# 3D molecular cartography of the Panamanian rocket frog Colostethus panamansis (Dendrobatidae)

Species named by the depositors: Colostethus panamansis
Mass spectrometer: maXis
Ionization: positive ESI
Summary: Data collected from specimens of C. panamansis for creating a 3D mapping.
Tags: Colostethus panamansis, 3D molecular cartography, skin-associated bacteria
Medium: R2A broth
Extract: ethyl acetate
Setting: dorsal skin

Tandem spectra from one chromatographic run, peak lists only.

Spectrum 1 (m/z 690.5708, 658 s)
121.1108 (42), 237.2461 (62), 239.2595 (42), 280.2868 (64), 313.3005 (41), 549.5352 (999), 550.5450 (440), 551.5522 (152), 552.5569 (41)

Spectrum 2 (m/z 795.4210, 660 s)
188.1247 (33), 191.0457 (30), 194.1028 (29), 220.0800 (28), 248.1063 (29), 287.1725 (42), 317.2087 (30), 379.1140 (30), 389.1866 (29), 406.3205 (34), 432.2966 (36), 437.2136 (39), 479.2945 (60), 537.8611 (31), 538.7930 (29), 705.4047 (107), 749.4103 (68), 795.4126 (999)

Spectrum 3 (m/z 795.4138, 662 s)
121.1064 (59), 188.1280 (59), 247.0747 (74), 264.1684 (60), 287.1671 (58), 387.1050 (63), 411.2348 (72), 436.2013 (63), 479.2726 (71), 479.3468 (66), 480.2588 (77), 560.3469 (82), 566.3775 (73), 591.3348 (58), 703.3824 (75), 705.4161 (131), 749.4142 (100), 795.4109 (999)

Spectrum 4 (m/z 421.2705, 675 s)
146.1089 (43), 146.9958 (267), 160.0418 (43), 165.0076 (82), 192.1212 (43), 203.0657 (113), 221.0757 (256), 233.0496 (75), 254.1575 (49), 277.1700 (46), 301.1963 (49), 321.1701 (565), 322.1706 (75), 332.3221 (46), 333.1525 (60), 336.2866 (48), 381.3216 (85), 421.2694 (999)

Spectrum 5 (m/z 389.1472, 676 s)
136.0937 (59), 159.1347 (60), 167.0692 (131), 169.0657 (98), 207.0567 (55), 223.0853 (493), 224.0834 (124), 225.0643 (999), 226.0608 (91), 227.0654 (139), 239.2267 (46), 265.0469 (41), 283.0546 (67), 285.0398 (97), 299.0908 (313), 300.0905 (204), 301.0809 (74), 387.2857 (67)

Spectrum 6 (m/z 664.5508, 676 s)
95.0938 (51), 137.1434 (63), 211.2259 (132), 239.2584 (69), 254.2687 (68), 313.2968 (77), 523.5197 (999), 524.5212 (352), 525.5271 (40)

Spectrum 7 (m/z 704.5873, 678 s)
137.1417 (75), 151.1591 (50), 215.0067 (51), 239.2601 (76), 251.2687 (49), 294.3085 (63), 313.2991 (42), 359.0606 (65), 563.5538 (999), 564.5622 (452), 565.5436 (146)

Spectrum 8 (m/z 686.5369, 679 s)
111.0904 (66), 120.9766 (129), 121.1134 (61), 150.0744 (55), 164.0216 (136), 211.1068 (70), 237.2499 (61), 239.2575 (64), 275.1907 (63), 280.2876 (60), 293.2733 (55), 415.2673 (67), 523.5172 (190), 545.5019 (109), 549.5353 (999), 643.4881 (77), 644.4892 (86), 683.3774 (67)

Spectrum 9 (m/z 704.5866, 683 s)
121.1117 (62), 239.2574 (60), 294.3053 (72), 313.3101 (43), 563.5565 (999), 564.5601 (328), 565.5439 (184)

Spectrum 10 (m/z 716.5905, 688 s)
95.0913 (51), 97.1072 (50), 121.1117 (74), 149.1505 (65), 163.1576 (48), 237.2514 (41), 247.2696 (78), 265.2855 (59), 280.2888 (61), 311.2914 (41), 339.3205 (60), 550.5417 (46), 551.5462 (43), 573.5488 (57), 575.5576 (999), 576.5617 (313), 577.5746 (813), 578.5749 (268)

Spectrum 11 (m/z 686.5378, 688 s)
119.0938 (75), 120.9765 (133), 138.9885 (70), 164.0220 (219), 237.2299 (67), 237.2581 (63), 239.2477 (158), 280.2890 (79), 313.3048 (84), 523.5275 (273), 545.5220 (69), 546.5108 (71), 547.5187 (78), 549.5369 (999), 643.4943 (68), 683.5544 (65), 684.4312 (71), 686.5333 (132)

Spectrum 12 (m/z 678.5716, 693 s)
95.0927 (162), 99.0929 (55), 113.1461 (66), 119.0549 (60), 125.1418 (68), 163.1200 (63), 197.1426 (61), 239.2549 (153), 245.1291 (57), 268.2969 (81), 270.2606 (61), 291.2585 (113), 312.2993 (58), 535.5194 (130), 537.5338 (999), 538.5476 (223), 558.3087 (61), 591.3487 (68)

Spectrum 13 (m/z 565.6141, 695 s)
174.0784 (79), 260.2238 (92), 268.0969 (88), 281.3260 (271), 282.3103 (769), 283.3112 (209), 285.1651 (123), 294.2875 (85), 299.3096 (207), 299.3403 (189), 309.2383 (102), 309.3544 (143), 310.3384 (999), 311.3372 (348), 321.3113 (97), 327.3677 (342), 328.3713 (133), 335.2246 (90)

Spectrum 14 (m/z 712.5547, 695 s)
111.1253 (114), 120.9760 (253), 164.0229 (491), 182.2094 (66), 212.1196 (64), 237.2453 (63), 239.2591 (62), 312.1768 (79), 397.1824 (63), 413.2423 (126), 549.5319 (267), 550.5401 (152), 571.5262 (306), 575.5561 (999), 576.5612 (118), 669.5053 (259), 710.5004 (94), 712.5484 (277)

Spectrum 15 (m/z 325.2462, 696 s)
137.0689 (91), 154.0713 (65), 162.0739 (63), 165.1403 (65), 167.1205 (74), 201.1430 (61), 210.1021 (69), 229.1134 (78), 234.1128 (64), 246.2302 (79), 247.2232 (70), 260.2681 (65), 264.2214 (70), 278.1498 (69), 280.1737 (89), 295.6935 (76), 305.1630 (136), 325.2430 (999)

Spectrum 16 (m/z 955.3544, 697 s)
111.0845 (77), 227.1158 (80), 239.0661 (70), 244.1543 (76), 285.2642 (71), 293.2257 (74), 346.2068 (82), 356.1444 (82), 381.3163 (74), 523.5310 (137), 549.2438 (78), 554.0558 (999), 554.1652 (78), 555.0774 (95), 587.6034 (78), 598.1066 (80), 642.1209 (77), 752.0661 (76)

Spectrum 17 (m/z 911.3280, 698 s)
103.0835 (51), 137.0731 (54), 147.1139 (102), 177.1318 (54), 183.1148 (63), 280.1470 (50), 514.3254 (52), 523.5209 (58), 533.3715 (76), 554.0570 (999), 555.0612 (105), 556.0591 (105), 645.3934 (53), 708.5167 (61), 896.2829 (63), 909.4054 (58), 909.6379 (54), 911.3178 (173)

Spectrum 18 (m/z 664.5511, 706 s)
211.2235 (75), 239.2581 (66), 254.2685 (43), 285.2665 (49), 523.5194 (999), 524.5235 (311), 525.5250 (102)

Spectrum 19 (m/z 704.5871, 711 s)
95.0923 (124), 223.0801 (133), 225.0625 (64), 225.0842 (64), 280.2914 (74), 285.0383 (81), 299.0884 (133), 341.0475 (67), 355.1009 (299), 356.1089 (114), 357.1007 (121), 359.0606 (157), 361.0565 (74), 371.1389 (66), 561.5389 (64), 563.5521 (999), 564.5571 (420), 565.5674 (130)

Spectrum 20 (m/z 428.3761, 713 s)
95.0897 (724), 121.0790 (513), 121.1081 (513), 128.1558 (487), 153.0003 (508), 157.0200 (598), 177.1874 (666), 189.1866 (471), 194.0390 (497), 236.1142 (513), 245.1441 (523), 261.1571 (539), 291.3300 (471), 298.1927 (999), 301.3730 (523), 319.3436 (666), 370.2088 (555), 378.1227 (539)

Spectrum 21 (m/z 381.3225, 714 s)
126.1019 (94), 180.1217 (99), 208.1127 (94), 232.0990 (513), 234.1329 (208), 236.1536 (84), 237.1227 (84), 250.1101 (200), 251.1193 (99), 279.2005 (123), 291.0712 (81), 291.1938 (402), 293.2103 (152), 306.2451 (121), 326.2555 (97), 334.1719 (80), 336.2594 (705), 381.3250 (999)

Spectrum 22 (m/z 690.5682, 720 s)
237.2371 (41), 239.2584 (52), 280.2893 (54), 313.2996 (54), 549.5402 (999), 550.5441 (442), 551.5445 (118)

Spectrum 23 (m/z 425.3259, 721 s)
97.0333 (67), 109.1111 (132), 137.0228 (96), 142.9646 (76), 143.0963 (67), 144.0613 (74), 164.0821 (67), 171.0277 (132), 236.1015 (79), 251.1158 (74), 267.1209 (114), 320.2986 (67), 365.1866 (72), 381.3055 (68), 394.1895 (67), 407.3380 (75), 423.1673 (165), 425.3253 (999)

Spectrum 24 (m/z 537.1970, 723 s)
167.0711 (98), 223.0882 (253), 225.0651 (442), 227.0619 (86), 281.0775 (157), 281.3173 (102), 282.3058 (999), 283.3016 (198), 285.0368 (363), 286.0362 (166), 287.0394 (164), 299.0925 (416), 299.3346 (127), 303.0450 (108), 355.1000 (347), 356.0978 (181), 357.1094 (91), 535.3310 (121)

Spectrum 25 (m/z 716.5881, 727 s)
95.0916 (95), 109.1095 (64), 121.1121 (66), 135.1198 (45), 137.1420 (44), 164.0226 (95), 237.2418 (56), 265.2732 (63), 280.2918 (71), 311.2862 (65), 550.5376 (57), 575.5560 (999), 576.5620 (249), 577.5699 (420), 578.5839 (48), 670.5275 (59), 713.5685 (56), 714.5625 (52)

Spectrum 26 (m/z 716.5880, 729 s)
120.9772 (92), 121.1084 (65), 123.1248 (64), 135.1283 (41), 164.0246 (76), 237.2402 (61), 265.2820 (46), 308.3186 (81), 339.3187 (68), 414.2418 (49), 550.5396 (50), 572.5317 (89), 575.5551 (999), 576.5558 (367), 577.5734 (325), 578.5690 (71), 670.5093 (43), 714.5662 (60)

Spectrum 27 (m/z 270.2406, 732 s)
98.0686 (261), 126.1100 (103), 138.1067 (102), 140.1185 (116), 149.1516 (123), 167.1326 (264), 168.1159 (452), 169.0989 (137), 193.1196 (85), 197.1932 (91), 207.1658 (175), 210.1271 (105), 224.1486 (142), 225.1488 (183), 225.1774 (999), 226.1670 (199), 226.1821 (240), 240.1529 (90)

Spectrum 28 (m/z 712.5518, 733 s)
120.9809 (115), 137.1454 (103), 163.1591 (120), 164.0218 (999), 193.1561 (98), 413.2546 (109), 415.2686 (114), 549.5372 (476), 550.5400 (205), 551.5414 (117), 571.5190 (484), 572.5339 (364), 575.5566 (738), 576.5613 (91), 669.4956 (525), 670.5079 (108), 710.5347 (89), 712.5464 (387)

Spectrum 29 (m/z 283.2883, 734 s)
134.1085 (999), 159.1407 (207), 168.1130 (409), 169.1395 (207), 196.1236 (335), 207.1591 (275), 210.1395 (221), 211.1555 (383), 212.1400 (187), 213.1494 (175), 224.1608 (185), 225.1836 (175), 232.0516 (195), 232.1194 (219), 235.1541 (195), 238.1454 (178), 253.1643 (241), 260.9858 (193)

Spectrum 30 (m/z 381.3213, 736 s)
112.0859 (122), 126.1123 (147), 167.1031 (106), 168.1165 (102), 178.1079 (103), 179.1047 (147), 195.1139 (145), 204.1660 (86), 234.1349 (247), 235.1622 (123), 236.1483 (187), 279.1936 (329), 291.1974 (619), 306.2464 (102), 336.2588 (725), 337.2687 (114), 379.3044 (135), 381.3219 (999)

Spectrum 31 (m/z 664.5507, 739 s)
95.0969 (101), 109.1097 (143), 197.1000 (41), 239.2574 (77), 254.2683 (66), 282.3071 (80), 285.2644 (44), 299.1759 (40), 333.1280 (41), 523.5170 (999), 524.5223 (309), 525.5189 (59)

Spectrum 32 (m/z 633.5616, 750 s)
223.0799 (89), 227.0602 (122), 285.0403 (186), 287.0361 (122), 299.0869 (148), 300.0842 (110), 302.0786 (84), 355.1037 (77), 356.1134 (131), 357.1034 (131), 358.1023 (85), 359.0992 (85), 365.3093 (98), 373.1293 (119), 433.3695 (77), 489.4347 (188), 490.4564 (87), 633.5624 (999)

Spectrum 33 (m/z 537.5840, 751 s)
281.3194 (187), 282.3053 (999), 283.3076 (244), 299.3312 (85), 300.3319 (80), 461.3154 (60), 494.2545 (63), 535.3657 (53), 537.5765 (44)

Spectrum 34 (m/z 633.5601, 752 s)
117.0986 (36), 143.0939 (33), 156.1570 (33), 175.0955 (36), 247.1314 (35), 279.1556 (32), 288.0339 (45), 314.9773 (34), 345.1571 (33), 357.0958 (72), 367.2224 (34), 393.3307 (54), 433.3601 (60), 448.9967 (34), 489.4286 (102), 631.4600 (46), 631.5750 (40), 633.5615 (999)

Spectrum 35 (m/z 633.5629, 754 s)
123.0552 (60), 150.1040 (37), 208.1071 (34), 223.0837 (39), 226.0816 (50), 339.2266 (36), 356.1234 (34), 393.3309 (49), 407.1873 (35), 409.2098 (38), 413.0966 (33), 433.3628 (35), 461.4146 (46), 489.4300 (120), 630.4495 (42), 631.5422 (38), 631.5776 (41), 633.5646 (999)

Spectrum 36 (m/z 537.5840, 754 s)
281.3185 (157), 282.3046 (999), 283.3060 (322), 299.3300 (149), 300.3353 (45)

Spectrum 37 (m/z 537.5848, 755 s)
281.3185 (188), 282.3047 (999), 283.3075 (263), 299.3347 (169), 300.3360 (49), 461.3221 (64)

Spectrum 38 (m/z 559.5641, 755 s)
130.0965 (29), 136.0745 (28), 145.0740 (35), 173.0963 (32), 176.0536 (34), 211.0979 (32), 211.2252 (28), 223.0110 (31), 229.1580 (27), 254.1290 (32), 337.2218 (27), 357.1790 (28), 379.2484 (32), 436.4331 (34), 479.1588 (27), 517.3252 (36), 529.3452 (27), 559.5680 (999)

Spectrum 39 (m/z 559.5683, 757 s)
120.0876 (29), 124.0982 (31), 159.0182 (28), 174.0490 (44), 209.1065 (34), 211.9923 (34), 251.2659 (30), 267.0005 (34), 280.2889 (28), 299.0769 (38), 311.1743 (29), 315.1912 (37), 325.1639 (30), 416.2514 (35), 448.2639 (30), 470.3185 (29), 557.5209 (33), 559.5695 (999)

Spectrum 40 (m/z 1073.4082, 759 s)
239.1203 (116), 297.1157 (110), 299.0913 (347), 300.0932 (182), 355.1039 (999), 356.1047 (402), 357.0998 (210), 359.0569 (252), 360.0601 (104), 371.1360 (494), 372.1380 (218), 373.1284 (206), 429.1255 (560), 445.1558 (287), 446.1546 (168), 447.1535 (178), 503.1587 (203), 504.1588 (123)

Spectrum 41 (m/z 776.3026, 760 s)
223.0868 (195), 225.0774 (75), 239.1160 (84), 267.0223 (144), 281.0782 (134), 285.0349 (264), 297.1079 (130), 299.0865 (436), 300.0880 (155), 355.1035 (999), 356.0994 (164), 357.1055 (194), 358.0960 (77), 359.0585 (250), 371.1353 (316), 373.1182 (75), 429.1274 (287), 430.1327 (86)

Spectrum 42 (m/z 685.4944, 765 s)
215.1939 (23), 267.1359 (26), 270.1689 (25), 308.2919 (27), 309.2040 (24), 322.1824 (23), 330.1535 (31), 355.1058 (24), 359.0654 (24), 441.2113 (23), 445.2502 (28), 496.3153 (30), 497.3131 (56), 545.4982 (42), 609.4503 (32), 682.3398 (51), 683.3809 (32), 685.4924 (999)

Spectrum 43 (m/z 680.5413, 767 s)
280.0530 (59), 419.2831 (67), 439.2464 (194), 440.2427 (70), 495.3072 (999), 496.3028 (381), 537.5187 (106), 551.3070 (88), 551.3770 (748), 552.3771 (309), 591.3247 (113), 607.4472 (782), 608.4468 (394), 609.4517 (74), 635.3125 (90), 663.5068 (589), 664.5288 (198), 665.5353 (81)

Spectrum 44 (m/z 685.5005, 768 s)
130.0777 (15), 221.0566 (15), 223.0836 (14), 267.1186 (16), 297.3045 (18), 327.2987 (15), 362.0650 (16), 391.2476 (14), 417.0706 (15), 497.3124 (19), 545.4957 (20), 546.4954 (16), 549.5410 (20), 553.3959 (18), 609.4550 (21), 665.5400 (14), 682.5272 (14), 685.4963 (999)

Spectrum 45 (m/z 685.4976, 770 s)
133.1033 (19), 154.1100 (18), 164.0195 (36), 236.1458 (16), 241.0650 (18), 278.0446 (20), 279.1410 (16), 323.1825 (18), 496.3018 (31), 523.5161 (27), 545.4768 (15), 552.3705 (19), 553.3855 (40), 609.4461 (20), 625.3246 (15), 665.5211 (25), 683.5108 (20), 685.4957 (999)

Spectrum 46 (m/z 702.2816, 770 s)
223.0843 (494), 225.0577 (221), 281.0748 (88), 285.0320 (240), 299.0884 (539), 300.0881 (225), 301.0867 (89), 341.0515 (113), 355.1035 (999), 356.1025 (353), 357.0963 (142), 359.0577 (406), 360.0544 (231), 361.0604 (148), 371.1316 (193), 429.1237 (225), 430.1208 (92), 563.5513 (96)

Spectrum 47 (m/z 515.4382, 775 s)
114.0635 (85), 115.0920 (94), 136.0794 (85), 197.1496 (68), 268.1573 (64), 281.1246 (64), 287.1828 (78), 310.2093 (64), 312.1744 (68), 365.2128 (68), 387.2568 (97), 418.4225 (67), 452.2682 (69), 455.2213 (73), 457.3804 (66), 477.8798 (89), 513.4156 (119), 515.4360 (999)

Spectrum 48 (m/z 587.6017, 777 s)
98.1105 (44), 118.0925 (40), 163.0922 (60), 176.0757 (51), 185.0392 (43), 197.0977 (44), 228.1179 (63), 285.0412 (60), 325.0710 (41), 345.1450 (47), 366.1445 (47), 375.1760 (54), 381.1105 (55), 471.1571 (44), 511.3014 (73), 558.0720 (68), 585.4881 (43), 587.6008 (999)

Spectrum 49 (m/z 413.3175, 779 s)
125.1108 (416), 133.1164 (377), 166.1844 (377), 179.0833 (460), 184.1086 (441), 206.1128 (509), 210.0278 (421), 211.1444 (416), 227.0750 (480), 237.1330 (480), 255.1935 (377), 291.2048 (999), 323.2294 (416), 343.2472 (446), 358.1821 (372), 365.1873 (441), 411.2464 (926), 411.3438 (656)

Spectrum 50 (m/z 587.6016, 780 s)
125.0716 (75), 215.1681 (77), 221.9938 (55), 237.1288 (62), 295.1177 (62), 299.0348 (59), 337.1738 (63), 405.0409 (58), 421.2362 (57), 425.1686 (59), 456.0241 (67), 499.4964 (73), 501.2014 (74), 529.3422 (59), 558.0825 (75), 584.3314 (133), 585.5466 (74), 587.6004 (999)

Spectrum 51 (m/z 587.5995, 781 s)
98.0779 (54), 158.0313 (44), 161.1483 (44), 177.1239 (64), 221.1392 (43), 221.1688 (44), 271.2137 (42), 327.2845 (58), 375.2872 (46), 381.2232 (48), 393.1106 (42), 437.2413 (50), 523.3281 (76), 584.6184 (44), 585.1841 (47), 585.5306 (67), 585.5732 (78), 587.6031 (999)

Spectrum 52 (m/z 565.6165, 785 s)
111.0166 (88), 179.0968 (78), 193.1006 (76), 212.1104 (74), 213.0257 (81), 279.1448 (81), 281.3283 (106), 282.3038 (999), 283.1236 (96), 283.3093 (110), 299.3473 (136), 309.3560 (83), 310.3421 (745), 311.3438 (89), 374.1775 (81), 377.1915 (75), 477.2530 (102), 563.3808 (78)

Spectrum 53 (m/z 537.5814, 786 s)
133.0003 (62), 221.1406 (40), 253.0402 (43), 281.3188 (82), 282.3040 (999), 283.3099 (200), 299.3336 (171), 537.5792 (45)

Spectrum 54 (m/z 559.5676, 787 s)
133.0822 (34), 141.1146 (31), 156.1087 (27), 167.0888 (29), 197.0960 (38), 225.0777 (32), 259.1303 (33), 265.0479 (28), 300.0232 (42), 322.0841 (27), 443.3192 (33), 499.2902 (41), 503.3105 (42), 541.0797 (40), 557.4407 (34), 557.4978 (32), 557.5405 (28), 559.5688 (999)

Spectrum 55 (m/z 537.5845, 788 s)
237.0943 (48), 281.3219 (105), 282.3047 (999), 283.3073 (209), 299.3343 (175), 300.3307 (44), 485.3505 (51)

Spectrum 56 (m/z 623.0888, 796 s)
206.9948 (168), 269.9612 (128), 311.9740 (102), 329.9878 (185), 394.0140 (168), 414.0121 (111), 415.0116 (104), 416.0081 (296), 456.0243 (242), 458.0336 (207), 476.0401 (283), 478.0338 (465), 540.0536 (992), 541.0674 (132), 558.0740 (301), 559.0694 (106), 621.4896 (140), 623.0901 (999)

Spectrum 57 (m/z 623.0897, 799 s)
290.9601 (91), 311.9757 (104), 329.9914 (107), 331.9949 (85), 333.9833 (91), 374.0088 (146), 394.0050 (314), 414.0195 (248), 416.0113 (92), 456.0287 (171), 458.0297 (157), 476.0417 (211), 478.0352 (372), 540.0570 (888), 541.0586 (108), 558.0711 (295), 619.5121 (89), 623.0915 (999)

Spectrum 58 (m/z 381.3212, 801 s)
112.0846 (169), 126.1028 (209), 157.1400 (82), 167.1246 (102), 180.1272 (93), 183.1437 (86), 204.1836 (85), 234.1319 (411), 251.1163 (96), 259.1136 (100), 265.1742 (95), 279.1953 (168), 291.1924 (590), 336.2591 (912), 337.2683 (139), 338.2674 (85), 379.2567 (94), 381.3185 (999)

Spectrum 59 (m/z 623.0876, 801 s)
168.0183 (96), 249.0008 (62), 285.9830 (88), 289.9736 (78), 329.9913 (88), 331.9836 (97), 333.9760 (113), 394.0011 (132), 414.0098 (198), 416.0136 (123), 456.0334 (180), 476.0367 (100), 478.0296 (281), 540.0521 (666), 541.0631 (74), 558.0681 (321), 620.4422 (67), 623.0911 (999)

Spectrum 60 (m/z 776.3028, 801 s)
223.0854 (305), 225.0638 (141), 285.0326 (227), 286.0359 (110), 297.1076 (132), 299.0876 (607), 300.0887 (186), 301.0826 (152), 341.0500 (189), 355.1031 (999), 356.1066 (334), 357.1162 (180), 359.0605 (500), 371.1303 (348), 372.1337 (151), 373.1271 (127), 429.1228 (301), 430.1232 (128)

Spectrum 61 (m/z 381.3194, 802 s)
112.0852 (160), 126.0993 (94), 149.0674 (66), 149.1429 (71), 209.0957 (104), 225.1804 (253), 234.1291 (163), 235.1405 (134), 236.1582 (92), 263.1663 (84), 277.1686 (77), 279.1965 (78), 291.1956 (633), 293.2156 (105), 336.2599 (468), 337.2645 (127), 379.2440 (67), 381.3204 (999)

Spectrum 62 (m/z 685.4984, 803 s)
145.0768 (17), 209.2025 (21), 225.0701 (17), 249.1406 (22), 265.1301 (16), 272.0367 (17), 289.0522 (18), 337.1707 (18), 401.1374 (16), 496.3125 (21), 545.4846 (22), 553.3782 (28), 554.3784 (23), 592.3613 (16), 665.5279 (21), 682.3156 (17), 683.3344 (19), 685.4970 (999)

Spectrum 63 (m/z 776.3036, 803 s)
149.0551 (78), 167.0692 (110), 223.0824 (282), 225.0661 (104), 281.0736 (90), 285.0369 (256), 297.1061 (104), 299.0878 (594), 300.0924 (86), 301.0834 (86), 355.1015 (999), 356.1046 (362), 357.1013 (193), 359.0603 (465), 360.0606 (130), 371.1356 (249), 429.1287 (171), 430.1281 (88)

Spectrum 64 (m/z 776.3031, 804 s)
167.0693 (110), 223.0836 (295), 225.0633 (173), 281.0799 (90), 285.0355 (174), 297.1141 (78), 299.0930 (500), 300.0886 (168), 303.0485 (91), 341.0541 (77), 355.1028 (999), 356.1039 (356), 357.1000 (165), 359.0645 (272), 360.0647 (108), 371.1366 (300), 373.1215 (171), 429.1258 (182)

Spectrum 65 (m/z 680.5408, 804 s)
149.0644 (57), 195.1070 (57), 299.1878 (52), 309.0605 (54), 439.2391 (232), 440.2437 (126), 495.3077 (999), 496.3126 (302), 551.3781 (879), 552.3770 (441), 553.3790 (59), 607.4474 (742), 608.4421 (340), 609.4540 (57), 663.5168 (429), 664.5242 (341), 665.5197 (75), 677.4969 (62)

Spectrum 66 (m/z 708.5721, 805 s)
197.0806 (80), 335.1736 (77), 345.0397 (125), 357.0916 (72), 439.2440 (103), 495.3133 (427), 496.3165 (131), 551.3733 (999), 552.3784 (229), 571.5170 (125), 607.4443 (432), 608.4426 (306), 663.5070 (385), 664.5237 (201), 665.5287 (75), 689.2733 (79), 705.5197 (85), 708.5821 (87)

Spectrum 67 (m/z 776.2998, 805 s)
167.0700 (90), 223.0838 (301), 225.0620 (135), 281.0752 (94), 285.0362 (203), 297.1108 (101), 299.0876 (517), 300.0889 (101), 341.0506 (90), 355.1017 (999), 356.1028 (290), 357.1005 (139), 359.0602 (351), 360.0612 (120), 371.1339 (219), 372.1393 (92), 373.1151 (98), 429.1271 (206)

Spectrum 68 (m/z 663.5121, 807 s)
148.9380 (71), 217.0500 (75), 223.1080 (70), 263.1052 (67), 272.0931 (80), 321.1822 (77), 349.1236 (67), 364.2616 (80), 383.1869 (86), 439.2409 (456), 440.2608 (78), 495.3087 (999), 496.3084 (525), 551.3797 (692), 552.3874 (268), 553.6495 (67), 607.4428 (352), 608.4442 (224)

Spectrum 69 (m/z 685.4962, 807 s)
156.9586 (8), 164.0223 (9), 223.1090 (10), 299.0761 (7), 349.1180 (8), 383.1797 (7), 441.2558 (8), 496.3107 (34), 497.3146 (24), 497.3572 (7), 552.3924 (12), 553.3826 (27), 608.4532 (14), 609.4462 (16), 664.5093 (8), 665.5350 (8), 666.5328 (10), 685.4971 (999)

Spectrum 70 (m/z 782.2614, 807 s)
224.0833 (207), 225.0763 (209), 281.0742 (281), 285.0387 (283), 299.0916 (586), 300.0888 (318), 301.0852 (438), 302.0878 (208), 355.0973 (450), 356.1032 (309), 357.0984 (881), 358.0970 (609), 359.0547 (205), 361.0545 (231), 371.1328 (216), 374.1302 (272), 431.1283 (282), 782.2572 (999)

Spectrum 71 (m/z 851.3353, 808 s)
223.0892 (227), 285.0364 (156), 299.0887 (409), 300.0891 (210), 301.0820 (150), 303.0486 (106), 355.0995 (999), 356.1099 (213), 357.1010 (240), 359.0568 (248), 360.0564 (166), 371.1350 (261), 372.1254 (92), 373.1193 (174), 415.0774 (101), 429.1309 (197), 445.1570 (109), 446.1679 (115)

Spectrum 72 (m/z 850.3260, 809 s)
223.0833 (293), 225.0665 (110), 281.0706 (167), 285.0348 (394), 297.1166 (104), 299.0862 (412), 300.0898 (116), 301.0830 (150), 355.1027 (999), 356.1076 (428), 357.1010 (233), 359.0610 (369), 371.1360 (441), 372.1456 (128), 373.1319 (151), 429.1245 (166), 430.1311 (177), 445.1590 (102)

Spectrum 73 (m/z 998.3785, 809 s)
223.0843 (184), 225.0613 (71), 281.0799 (136), 297.1092 (113), 299.0938 (408), 341.0442 (99), 355.1029 (999), 356.1029 (305), 357.0959 (147), 359.0595 (413), 371.1345 (434), 372.1365 (204), 373.1251 (129), 374.1224 (72), 429.1283 (331), 430.1248 (134), 445.1569 (100), 446.1530 (94)

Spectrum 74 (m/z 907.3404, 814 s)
149.0603 (145), 167.0704 (406), 221.1066 (180), 225.0606 (344), 239.1138 (719), 240.1145 (168), 241.1144 (165), 281.0697 (165), 285.0356 (145), 299.0865 (482), 300.0870 (191), 355.1027 (759), 356.1026 (369), 357.1037 (190), 359.0613 (580), 429.1266 (999), 430.1250 (241), 431.1230 (165)
